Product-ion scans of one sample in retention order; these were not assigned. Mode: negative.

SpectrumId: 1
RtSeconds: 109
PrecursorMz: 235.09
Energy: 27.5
| m/z (Th) | abundance |
| :--- | :--- |
| 79.88 | 12 |
| 80.93 | 37 |
| 81.96 | 17 |
| 82.93 | 27 |
| 97.02 | 29 |
| 98.96 | 18 |
| 123.05 | 12 |
| 123.99 | 12 |
| 152.98 | 680 |
| 153.99 | 999 |
| 154.98 | 117 |

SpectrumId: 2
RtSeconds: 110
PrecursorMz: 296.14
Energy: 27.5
| m/z (Th) | abundance |
| :--- | :--- |
| 124.99 | 10 |
| 133.02 | 79 |
| 149.95 | 999 |
| 150.96 | 62 |
| 164.06 | 65 |
| 190.98 | 34 |
| 206.05 | 108 |
| 207.06 | 12 |
| 216.01 | 12 |
| 264.08 | 62 |
| 265.01 | 11 |
| 278.17 | 35 |

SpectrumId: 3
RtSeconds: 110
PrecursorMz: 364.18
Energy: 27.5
| m/z (Th) | abundance |
| :--- | :--- |
| 145.96 | 14 |
| 147.00 | 13 |
| 217.16 | 27 |
| 277.09 | 999 |
| 278.21 | 93 |
| 318.98 | 36 |
| 320.12 | 12 |
| 346.14 | 12 |

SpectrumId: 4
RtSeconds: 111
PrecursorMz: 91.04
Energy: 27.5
| m/z (Th) | abundance |
| :--- | :--- |
| 59.01 | 58 |
| 71.06 | 65 |
| 88.93 | 35 |
| 90.93 | 999 |

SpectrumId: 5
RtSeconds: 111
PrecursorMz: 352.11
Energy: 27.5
| m/z (Th) | abundance |
| :--- | :--- |
| 308.17 | 999 |
| 334.11 | 26 |

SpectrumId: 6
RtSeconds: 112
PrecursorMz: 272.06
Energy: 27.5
| m/z (Th) | abundance |
| :--- | :--- |
| 192.05 | 999 |
| 193.11 | 86 |

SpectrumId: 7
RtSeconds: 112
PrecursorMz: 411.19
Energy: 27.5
| m/z (Th) | abundance |
| :--- | :--- |
| 127.99 | 999 |
| 133.96 | 696 |
| 273.11 | 12 |
| 281.37 | 60 |
| 282.05 | 152 |
| 339.27 | 10 |
| 349.12 | 16 |
| 367.05 | 22 |
| 392.08 | 10 |
| 393.18 | 10 |

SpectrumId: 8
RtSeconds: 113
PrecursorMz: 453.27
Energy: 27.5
| m/z (Th) | abundance |
| :--- | :--- |
| 187.08 | 37 |
| 195.15 | 19 |
| 213.13 | 43 |
| 221.03 | 99 |
| 231.06 | 999 |
| 232.15 | 49 |
| 337.13 | 87 |
| 338.23 | 12 |
| 343.29 | 44 |
| 434.12 | 19 |
| 435.13 | 74 |

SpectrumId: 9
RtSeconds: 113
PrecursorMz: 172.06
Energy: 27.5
| m/z (Th) | abundance |
| :--- | :--- |
| 73.02 | 14 |
| 154.01 | 999 |
| 172.09 | 152 |

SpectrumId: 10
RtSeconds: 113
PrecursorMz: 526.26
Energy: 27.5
| m/z (Th) | abundance |
| :--- | :--- |
| 308.19 | 90 |
| 309.22 | 23 |
| 352.14 | 17 |
| 353.08 | 36 |
| 354.13 | 80 |
| 362.26 | 16 |
| 379.24 | 55 |
| 380.18 | 10 |
| 439.17 | 999 |
| 440.11 | 180 |
| 508.18 | 12 |
| 509.24 | 11 |

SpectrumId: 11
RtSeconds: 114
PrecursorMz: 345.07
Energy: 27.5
| m/z (Th) | abundance |
| :--- | :--- |
| 171.13 | 137 |
| 172.07 | 999 |
| 268.28 | 13 |
| 269.15 | 37 |
| 300.09 | 31 |
| 301.28 | 14 |
| 326.14 | 11 |
| 327.16 | 12 |

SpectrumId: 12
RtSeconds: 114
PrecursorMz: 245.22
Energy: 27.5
| m/z (Th) | abundance |
| :--- | :--- |
| 74.05 | 51 |
| 128.94 | 87 |
| 131.04 | 30 |
| 170.14 | 59 |
| 173.00 | 999 |
| 174.12 | 44 |
| 226.97 | 236 |
| 228.09 | 22 |

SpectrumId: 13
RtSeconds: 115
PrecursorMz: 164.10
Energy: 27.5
| m/z (Th) | abundance |
| :--- | :--- |
| 72.02 | 11 |
| 147.09 | 999 |
| 164.04 | 284 |

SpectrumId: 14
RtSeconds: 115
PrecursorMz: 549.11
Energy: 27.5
| m/z (Th) | abundance |
| :--- | :--- |
| 190.07 | 323 |
| 191.99 | 126 |
| 196.06 | 256 |
| 238.12 | 76 |
| 284.25 | 40 |
| 308.99 | 62 |
| 310.07 | 236 |
| 327.11 | 34 |
| 340.14 | 49 |
| 343.11 | 101 |
| 352.10 | 598 |
| 353.30 | 182 |
| 354.10 | 486 |
| 358.04 | 774 |
| 383.11 | 44 |
| 387.03 | 999 |
| 388.36 | 35 |
| 490.20 | 42 |

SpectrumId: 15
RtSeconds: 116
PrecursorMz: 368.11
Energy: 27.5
| m/z (Th) | abundance |
| :--- | :--- |
| 147.00 | 65 |
| 163.98 | 707 |
| 165.07 | 67 |
| 206.06 | 41 |
| 231.05 | 39 |
| 240.96 | 67 |
| 247.09 | 38 |
| 258.98 | 999 |
| 279.41 | 46 |
| 287.10 | 983 |
| 288.19 | 194 |
| 292.94 | 48 |
| 295.13 | 63 |
| 306.23 | 50 |
| 323.09 | 110 |
| 324.10 | 106 |
| 350.20 | 120 |
| 351.08 | 249 |

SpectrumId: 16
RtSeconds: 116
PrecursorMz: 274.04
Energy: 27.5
| m/z (Th) | abundance |
| :--- | :--- |
| 192.04 | 62 |
| 194.06 | 999 |
| 195.11 | 57 |

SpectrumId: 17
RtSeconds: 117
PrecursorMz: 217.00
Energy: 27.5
| m/z (Th) | abundance |
| :--- | :--- |
| 79.93 | 80 |
| 80.84 | 152 |
| 96.91 | 46 |
| 137.00 | 999 |
| 138.05 | 86 |
| 216.98 | 108 |

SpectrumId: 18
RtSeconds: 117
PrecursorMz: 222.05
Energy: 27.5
| m/z (Th) | abundance |
| :--- | :--- |
| 178.10 | 999 |

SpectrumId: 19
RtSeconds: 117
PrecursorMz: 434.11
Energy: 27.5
| m/z (Th) | abundance |
| :--- | :--- |
| 192.05 | 316 |
| 193.11 | 12 |
| 241.06 | 999 |
| 242.04 | 80 |
| 272.18 | 23 |
| 354.09 | 683 |
| 355.20 | 141 |
| 372.27 | 15 |
| 389.32 | 19 |
| 390.20 | 22 |
| 415.99 | 25 |
| 417.35 | 11 |

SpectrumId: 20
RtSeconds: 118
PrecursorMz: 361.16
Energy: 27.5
| m/z (Th) | abundance |
| :--- | :--- |
| 195.08 | 64 |
| 220.91 | 175 |
| 222.17 | 146 |
| 235.03 | 142 |
| 237.08 | 999 |
| 238.06 | 112 |
| 242.96 | 55 |
| 273.09 | 130 |
| 274.23 | 74 |
| 280.24 | 60 |
| 281.11 | 261 |
| 299.10 | 60 |
| 316.24 | 128 |
| 317.11 | 581 |
| 318.09 | 145 |
| 341.95 | 62 |
| 342.98 | 51 |
| 345.92 | 64 |

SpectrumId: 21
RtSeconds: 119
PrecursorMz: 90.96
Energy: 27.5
| m/z (Th) | abundance |
| :--- | :--- |
| 58.94 | 60 |
| 70.99 | 85 |
| 89.00 | 41 |
| 91.00 | 999 |

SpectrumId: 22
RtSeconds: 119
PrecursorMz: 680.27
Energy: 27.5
| m/z (Th) | abundance |
| :--- | :--- |
| 194.08 | 77 |
| 221.12 | 163 |
| 280.83 | 34 |
| 323.23 | 50 |
| 341.03 | 89 |
| 383.25 | 271 |
| 384.20 | 54 |
| 407.11 | 150 |
| 408.16 | 31 |
| 425.23 | 57 |
| 485.13 | 999 |
| 486.28 | 116 |
| 586.09 | 52 |
| 616.84 | 27 |
| 635.10 | 30 |
| 662.44 | 47 |
| 663.30 | 35 |
| 671.84 | 68 |

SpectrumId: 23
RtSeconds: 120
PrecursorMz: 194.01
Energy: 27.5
| m/z (Th) | abundance |
| :--- | :--- |
| 106.01 | 10 |
| 120.95 | 150 |
| 139.10 | 34 |
| 149.00 | 999 |
| 150.05 | 87 |
| 151.00 | 12 |
| 164.00 | 21 |
| 165.95 | 63 |
| 178.98 | 322 |
| 179.99 | 37 |
| 194.01 | 629 |

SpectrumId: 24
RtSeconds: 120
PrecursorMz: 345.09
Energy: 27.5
| m/z (Th) | abundance |
| :--- | :--- |
| 205.94 | 15 |
| 263.08 | 170 |
| 265.12 | 999 |
| 266.11 | 123 |

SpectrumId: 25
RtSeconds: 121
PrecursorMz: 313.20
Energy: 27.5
| m/z (Th) | abundance |
| :--- | :--- |
| 230.98 | 13 |
| 233.00 | 999 |
| 234.12 | 142 |
| 268.06 | 56 |
| 269.12 | 19 |
| 270.04 | 21 |
| 296.14 | 13 |

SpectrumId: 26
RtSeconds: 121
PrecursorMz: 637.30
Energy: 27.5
| m/z (Th) | abundance |
| :--- | :--- |
| 253.09 | 12 |
| 295.11 | 32 |
| 415.19 | 999 |
| 416.24 | 28 |
| 517.02 | 19 |
| 618.32 | 18 |
| 619.18 | 19 |

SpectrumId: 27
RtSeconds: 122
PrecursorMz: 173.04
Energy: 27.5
| m/z (Th) | abundance |
| :--- | :--- |
| 72.88 | 6 |
| 80.05 | 20 |
| 87.01 | 7 |
| 92.95 | 80 |
| 94.01 | 5 |
| 108.07 | 9 |
| 108.99 | 7 |
| 110.88 | 12 |
| 128.43 | 17 |
| 129.05 | 35 |
| 131.08 | 46 |
| 145.44 | 21 |
| 146.08 | 525 |
| 147.00 | 43 |
| 154.02 | 131 |
| 155.04 | 49 |
| 156.11 | 6 |
| 172.90 | 999 |

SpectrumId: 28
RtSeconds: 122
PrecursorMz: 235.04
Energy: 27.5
| m/z (Th) | abundance |
| :--- | :--- |
| 73.98 | 91 |
| 121.05 | 13 |
| 159.99 | 999 |
| 160.99 | 39 |
| 190.96 | 542 |
| 192.10 | 23 |
| 217.01 | 11 |

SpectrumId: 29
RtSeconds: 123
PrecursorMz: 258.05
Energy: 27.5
| m/z (Th) | abundance |
| :--- | :--- |
| 79.91 | 15 |
| 80.92 | 72 |
| 131.09 | 13 |
| 178.00 | 999 |
| 179.08 | 102 |
| 194.01 | 12 |

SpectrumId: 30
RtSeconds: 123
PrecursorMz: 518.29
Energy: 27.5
| m/z (Th) | abundance |
| :--- | :--- |
| 194.05 | 999 |
| 195.04 | 41 |
| 323.05 | 13 |

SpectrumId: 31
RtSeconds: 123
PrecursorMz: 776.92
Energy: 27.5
| m/z (Th) | abundance |
| :--- | :--- |
| 258.05 | 999 |
| 518.16 | 37 |
| 540.22 | 14 |

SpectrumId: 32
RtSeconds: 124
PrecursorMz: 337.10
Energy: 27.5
| m/z (Th) | abundance |
| :--- | :--- |
| 153.04 | 14 |
| 247.15 | 36 |
| 248.97 | 699 |
| 250.06 | 78 |
| 291.01 | 621 |
| 292.97 | 999 |
| 294.14 | 97 |
| 313.92 | 12 |
| 318.98 | 361 |
| 319.96 | 48 |

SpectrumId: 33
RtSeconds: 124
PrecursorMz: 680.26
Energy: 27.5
| m/z (Th) | abundance |
| :--- | :--- |
| 194.12 | 162 |
| 221.08 | 129 |
| 305.04 | 15 |
| 323.19 | 32 |
| 338.24 | 107 |
| 339.16 | 18 |
| 340.81 | 22 |
| 383.27 | 153 |
| 397.24 | 16 |
| 407.13 | 410 |
| 408.11 | 50 |
| 409.25 | 47 |
| 410.11 | 16 |
| 485.22 | 999 |
| 486.31 | 128 |
| 599.56 | 14 |
| 661.85 | 24 |
| 663.32 | 17 |

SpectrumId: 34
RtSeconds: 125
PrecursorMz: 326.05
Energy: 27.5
| m/z (Th) | abundance |
| :--- | :--- |
| 100.95 | 19 |
| 160.99 | 28 |
| 164.12 | 164 |
| 206.09 | 22 |
| 236.01 | 999 |
| 247.97 | 19 |
| 265.99 | 51 |
| 278.12 | 527 |
| 308.11 | 56 |

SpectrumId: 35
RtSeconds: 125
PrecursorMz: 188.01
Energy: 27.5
| m/z (Th) | abundance |
| :--- | :--- |
| 144.04 | 999 |

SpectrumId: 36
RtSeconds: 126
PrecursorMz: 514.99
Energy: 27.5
| m/z (Th) | abundance |
| :--- | :--- |
| 144.07 | 21 |
| 164.11 | 56 |
| 187.98 | 999 |
| 236.09 | 117 |
| 278.03 | 40 |
| 326.05 | 705 |

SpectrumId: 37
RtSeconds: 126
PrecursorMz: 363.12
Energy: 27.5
| m/z (Th) | abundance |
| :--- | :--- |
| 205.11 | 28 |
| 207.12 | 34 |
| 222.06 | 90 |
| 237.05 | 999 |
| 238.02 | 136 |
| 268.17 | 49 |
| 281.03 | 61 |
| 283.02 | 137 |
| 284.11 | 18 |
| 348.03 | 23 |

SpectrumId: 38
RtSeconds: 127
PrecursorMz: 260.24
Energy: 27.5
| m/z (Th) | abundance |
| :--- | :--- |
| 130.92 | 999 |
| 131.98 | 57 |
| 215.06 | 47 |
| 216.15 | 10 |
| 218.13 | 13 |

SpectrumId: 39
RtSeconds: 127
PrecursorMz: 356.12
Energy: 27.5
| m/z (Th) | abundance |
| :--- | :--- |
| 194.13 | 999 |

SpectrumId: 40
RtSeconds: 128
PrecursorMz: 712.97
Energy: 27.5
| m/z (Th) | abundance |
| :--- | :--- |
| 356.07 | 999 |

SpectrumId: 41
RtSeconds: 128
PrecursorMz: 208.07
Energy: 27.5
| m/z (Th) | abundance |
| :--- | :--- |
| 119.04 | 36 |
| 120.02 | 178 |
| 120.99 | 80 |
| 145.01 | 35 |
| 146.06 | 72 |
| 147.11 | 10 |
| 164.09 | 999 |
| 177.00 | 15 |
| 189.01 | 35 |
| 190.05 | 69 |
| 191.10 | 19 |
| 208.05 | 15 |

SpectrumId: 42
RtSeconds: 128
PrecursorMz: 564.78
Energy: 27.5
| m/z (Th) | abundance |
| :--- | :--- |
| 194.09 | 45 |
| 354.08 | 29 |
| 356.11 | 999 |
| 357.36 | 12 |
| 403.12 | 12 |
| 470.63 | 10 |
| 477.38 | 21 |
| 500.72 | 13 |
| 520.43 | 18 |
| 521.41 | 15 |
| 547.16 | 10 |

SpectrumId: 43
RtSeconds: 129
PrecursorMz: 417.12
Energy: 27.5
| m/z (Th) | abundance |
| :--- | :--- |
| 207.08 | 70 |
| 208.25 | 999 |
| 292.07 | 17 |

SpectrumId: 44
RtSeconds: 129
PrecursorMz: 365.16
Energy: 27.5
| m/z (Th) | abundance |
| :--- | :--- |
| 161.01 | 19 |
| 203.10 | 204 |
| 245.22 | 28 |
| 275.08 | 999 |
| 287.09 | 29 |
| 305.09 | 91 |
| 317.05 | 308 |
| 347.02 | 46 |

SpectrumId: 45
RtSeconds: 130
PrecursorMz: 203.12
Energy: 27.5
| m/z (Th) | abundance |
| :--- | :--- |
| 115.93 | 252 |
| 141.97 | 101 |
| 159.08 | 999 |
| 160.04 | 34 |
| 173.01 | 23 |
| 185.97 | 91 |
| 203.00 | 15 |

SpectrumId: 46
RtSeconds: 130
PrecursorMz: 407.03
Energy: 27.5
| m/z (Th) | abundance |
| :--- | :--- |
| 203.17 | 999 |

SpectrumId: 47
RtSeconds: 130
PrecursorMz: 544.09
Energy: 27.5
| m/z (Th) | abundance |
| :--- | :--- |
| 159.13 | 15 |
| 203.00 | 999 |

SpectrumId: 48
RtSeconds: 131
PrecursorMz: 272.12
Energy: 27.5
| m/z (Th) | abundance |
| :--- | :--- |
| 100.06 | 16 |
| 153.12 | 91 |
| 190.08 | 84 |
| 192.02 | 999 |
| 193.12 | 90 |
| 210.15 | 59 |
| 228.21 | 18 |
| 254.10 | 223 |

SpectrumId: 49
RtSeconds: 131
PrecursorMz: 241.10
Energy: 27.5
| m/z (Th) | abundance |
| :--- | :--- |
| 130.09 | 12 |
| 197.10 | 999 |
| 198.19 | 73 |
| 223.10 | 11 |

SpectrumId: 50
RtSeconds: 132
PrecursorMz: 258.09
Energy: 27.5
| m/z (Th) | abundance |
| :--- | :--- |
| 135.05 | 11 |
| 178.02 | 999 |
| 179.11 | 93 |
| 193.96 | 48 |
| 216.05 | 21 |

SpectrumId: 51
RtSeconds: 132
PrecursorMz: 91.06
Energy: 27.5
| m/z (Th) | abundance |
| :--- | :--- |
| 59.02 | 72 |
| 70.97 | 76 |
| 88.90 | 36 |
| 90.99 | 999 |

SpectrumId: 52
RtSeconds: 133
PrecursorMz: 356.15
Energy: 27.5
| m/z (Th) | abundance |
| :--- | :--- |
| 194.15 | 999 |

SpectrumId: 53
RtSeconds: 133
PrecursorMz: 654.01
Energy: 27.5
| m/z (Th) | abundance |
| :--- | :--- |
| 217.10 | 17 |
| 297.09 | 999 |

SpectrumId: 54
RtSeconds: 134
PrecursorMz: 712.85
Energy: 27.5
| m/z (Th) | abundance |
| :--- | :--- |
| 297.21 | 170 |
| 298.28 | 28 |
| 355.20 | 67 |
| 356.20 | 999 |
| 491.48 | 24 |
| 493.24 | 38 |
| 593.42 | 36 |
| 635.28 | 24 |
| 648.89 | 31 |
| 667.25 | 52 |
| 668.38 | 57 |
| 669.28 | 37 |
| 672.50 | 30 |
| 682.80 | 32 |
| 689.88 | 42 |
| 693.28 | 50 |
| 694.57 | 45 |
| 695.53 | 56 |

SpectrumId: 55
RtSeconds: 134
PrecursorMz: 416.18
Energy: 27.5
| m/z (Th) | abundance |
| :--- | :--- |
| 190.00 | 13 |
| 223.04 | 17 |
| 224.10 | 19 |
| 355.17 | 10 |
| 372.34 | 30 |
| 373.24 | 100 |
| 397.08 | 25 |
| 398.27 | 189 |
| 399.10 | 999 |
| 400.22 | 35 |

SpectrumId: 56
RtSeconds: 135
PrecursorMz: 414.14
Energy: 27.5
| m/z (Th) | abundance |
| :--- | :--- |
| 190.03 | 66 |
| 205.05 | 14 |
| 253.09 | 13 |
| 304.14 | 14 |
| 341.13 | 25 |
| 353.13 | 12 |
| 355.14 | 18 |
| 371.10 | 15 |
| 378.18 | 19 |
| 379.33 | 21 |
| 396.18 | 209 |
| 397.15 | 999 |
| 398.17 | 61 |

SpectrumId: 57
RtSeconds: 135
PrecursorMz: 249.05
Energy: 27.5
| m/z (Th) | abundance |
| :--- | :--- |
| 73.96 | 18 |
| 112.94 | 25 |
| 130.96 | 999 |
| 174.06 | 58 |
| 204.99 | 22 |

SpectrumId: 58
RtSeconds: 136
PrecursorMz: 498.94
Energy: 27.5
| m/z (Th) | abundance |
| :--- | :--- |
| 249.05 | 999 |

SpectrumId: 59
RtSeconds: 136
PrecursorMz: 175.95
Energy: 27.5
| m/z (Th) | abundance |
| :--- | :--- |
| 113.02 | 6 |
| 130.99 | 6 |
| 146.91 | 8 |
| 147.95 | 70 |
| 156.94 | 5 |
| 175.98 | 999 |

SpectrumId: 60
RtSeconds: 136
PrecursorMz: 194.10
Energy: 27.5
| m/z (Th) | abundance |
| :--- | :--- |
| 106.98 | 13 |
| 122.93 | 999 |
| 124.09 | 90 |
| 135.05 | 213 |
| 135.92 | 13 |
| 152.11 | 27 |
| 194.05 | 786 |

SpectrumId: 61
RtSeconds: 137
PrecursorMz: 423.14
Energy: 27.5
| m/z (Th) | abundance |
| :--- | :--- |
| 217.11 | 999 |
| 218.09 | 72 |
| 261.08 | 61 |
| 379.13 | 338 |
| 380.20 | 34 |

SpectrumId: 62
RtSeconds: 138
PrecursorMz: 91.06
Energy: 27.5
| m/z (Th) | abundance |
| :--- | :--- |
| 58.90 | 66 |
| 71.02 | 96 |
| 88.94 | 50 |
| 91.02 | 999 |

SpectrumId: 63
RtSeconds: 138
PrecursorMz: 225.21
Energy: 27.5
| m/z (Th) | abundance |
| :--- | :--- |
| 81.01 | 102 |
| 82.99 | 999 |
| 84.05 | 30 |
| 125.03 | 84 |
| 126.00 | 31 |
| 130.03 | 12 |
| 142.98 | 248 |
| 152.00 | 21 |
| 179.93 | 15 |
| 181.05 | 50 |
| 181.90 | 10 |
| 192.02 | 28 |
| 207.17 | 573 |
| 208.22 | 62 |
| 209.14 | 48 |
| 210.01 | 25 |
| 217.04 | 11 |

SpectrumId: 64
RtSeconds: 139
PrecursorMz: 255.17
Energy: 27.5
| m/z (Th) | abundance |
| :--- | :--- |
| 96.84 | 601 |
| 114.04 | 87 |
| 162.00 | 110 |
| 162.96 | 90 |
| 173.95 | 61 |
| 181.95 | 91 |
| 185.04 | 59 |
| 193.20 | 154 |
| 209.12 | 108 |
| 210.22 | 199 |
| 211.10 | 76 |
| 212.27 | 53 |
| 233.04 | 999 |
| 233.73 | 232 |
| 236.00 | 99 |
| 236.89 | 190 |
| 240.95 | 54 |
| 255.29 | 255 |

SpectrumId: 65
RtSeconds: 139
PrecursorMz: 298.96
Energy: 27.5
| m/z (Th) | abundance |
| :--- | :--- |
| 124.13 | 25 |
| 161.94 | 999 |
| 188.06 | 16 |
| 254.03 | 13 |
| 254.98 | 13 |
| 270.24 | 16 |
| 271.30 | 16 |
| 280.15 | 42 |
| 281.08 | 29 |
| 282.05 | 19 |
| 283.11 | 14 |
| 289.68 | 11 |

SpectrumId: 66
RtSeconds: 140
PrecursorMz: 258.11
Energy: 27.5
| m/z (Th) | abundance |
| :--- | :--- |
| 73.90 | 125 |
| 121.09 | 58 |
| 125.96 | 88 |
| 137.99 | 37 |
| 145.06 | 54 |
| 170.00 | 126 |
| 177.56 | 18 |
| 178.16 | 109 |
| 195.90 | 30 |
| 199.03 | 999 |
| 201.13 | 20 |
| 212.12 | 68 |
| 213.06 | 25 |
| 214.03 | 40 |
| 215.09 | 16 |
| 239.01 | 53 |
| 240.09 | 513 |
| 241.21 | 54 |

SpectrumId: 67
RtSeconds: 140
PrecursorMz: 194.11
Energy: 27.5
| m/z (Th) | abundance |
| :--- | :--- |
| 90.98 | 22 |
| 105.12 | 19 |
| 122.91 | 999 |
| 124.07 | 90 |
| 129.07 | 19 |
| 134.45 | 28 |
| 135.10 | 229 |
| 136.02 | 35 |
| 149.02 | 22 |
| 149.96 | 24 |
| 151.24 | 13 |
| 152.02 | 29 |
| 164.86 | 20 |
| 167.11 | 17 |
| 176.89 | 30 |
| 178.24 | 13 |
| 179.00 | 40 |
| 194.12 | 483 |

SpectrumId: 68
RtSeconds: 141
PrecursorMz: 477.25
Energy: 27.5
| m/z (Th) | abundance |
| :--- | :--- |
| 377.12 | 999 |
| 378.21 | 151 |
| 458.18 | 10 |

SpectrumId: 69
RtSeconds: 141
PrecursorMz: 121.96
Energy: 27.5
| m/z (Th) | abundance |
| :--- | :--- |
| 76.93 | 6 |
| 77.92 | 110 |
| 121.94 | 999 |

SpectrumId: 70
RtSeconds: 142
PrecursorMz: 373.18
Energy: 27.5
| m/z (Th) | abundance |
| :--- | :--- |
| 120.97 | 21 |
| 148.95 | 999 |
| 150.04 | 24 |
| 204.91 | 12 |
| 205.99 | 67 |
| 223.00 | 622 |
| 224.00 | 21 |
| 285.22 | 12 |
| 354.02 | 16 |
| 355.08 | 113 |
| 356.16 | 305 |
| 357.09 | 15 |

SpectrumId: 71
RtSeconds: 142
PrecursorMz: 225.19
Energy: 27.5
| m/z (Th) | abundance |
| :--- | :--- |
| 80.92 | 175 |
| 82.93 | 999 |
| 83.97 | 34 |
| 124.98 | 62 |
| 125.92 | 24 |
| 143.05 | 284 |
| 144.12 | 29 |
| 164.96 | 12 |
| 181.11 | 17 |
| 182.10 | 10 |
| 191.98 | 30 |
| 205.88 | 13 |
| 207.15 | 575 |
| 208.26 | 52 |
| 209.06 | 19 |
| 210.05 | 14 |
| 225.10 | 13 |

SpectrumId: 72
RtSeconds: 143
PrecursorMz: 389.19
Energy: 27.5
| m/z (Th) | abundance |
| :--- | :--- |
| 195.09 | 20 |
| 215.13 | 23 |
| 233.04 | 284 |
| 234.04 | 42 |
| 245.12 | 58 |
| 248.17 | 32 |
| 259.07 | 25 |
| 263.07 | 248 |
| 264.12 | 38 |
| 265.14 | 102 |
| 277.12 | 166 |
| 278.11 | 22 |
| 289.09 | 107 |
| 307.09 | 873 |
| 308.27 | 157 |
| 309.11 | 999 |
| 310.11 | 154 |
| 374.04 | 31 |

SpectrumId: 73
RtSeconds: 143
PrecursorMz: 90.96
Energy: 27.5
| m/z (Th) | abundance |
| :--- | :--- |
| 58.89 | 59 |
| 70.97 | 77 |
| 88.96 | 45 |
| 90.93 | 999 |

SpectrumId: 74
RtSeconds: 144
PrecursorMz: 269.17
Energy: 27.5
| m/z (Th) | abundance |
| :--- | :--- |
| 96.92 | 25 |
| 98.92 | 11 |
| 112.96 | 41 |
| 124.15 | 19 |
| 128.98 | 14 |
| 131.02 | 449 |
| 149.99 | 28 |
| 176.05 | 19 |
| 181.07 | 54 |
| 188.17 | 12 |
| 194.00 | 122 |
| 207.13 | 60 |
| 225.01 | 349 |
| 226.22 | 22 |
| 241.10 | 38 |
| 251.07 | 999 |
| 252.12 | 49 |
| 255.14 | 22 |

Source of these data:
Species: Rattus norvegicus
Mass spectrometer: Thermo Q Exactive Orbitrap
Study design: Study of cerebral metabolite pools in rat brain after acute cocaine injection and after withdrawal following repeated cocaine, compared with controls.
Method: negative mode, reversed phase C18-PFP
Material: brain tissue
Sample: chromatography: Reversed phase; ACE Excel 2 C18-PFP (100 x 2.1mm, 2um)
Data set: Cocaine administration and withdrawal
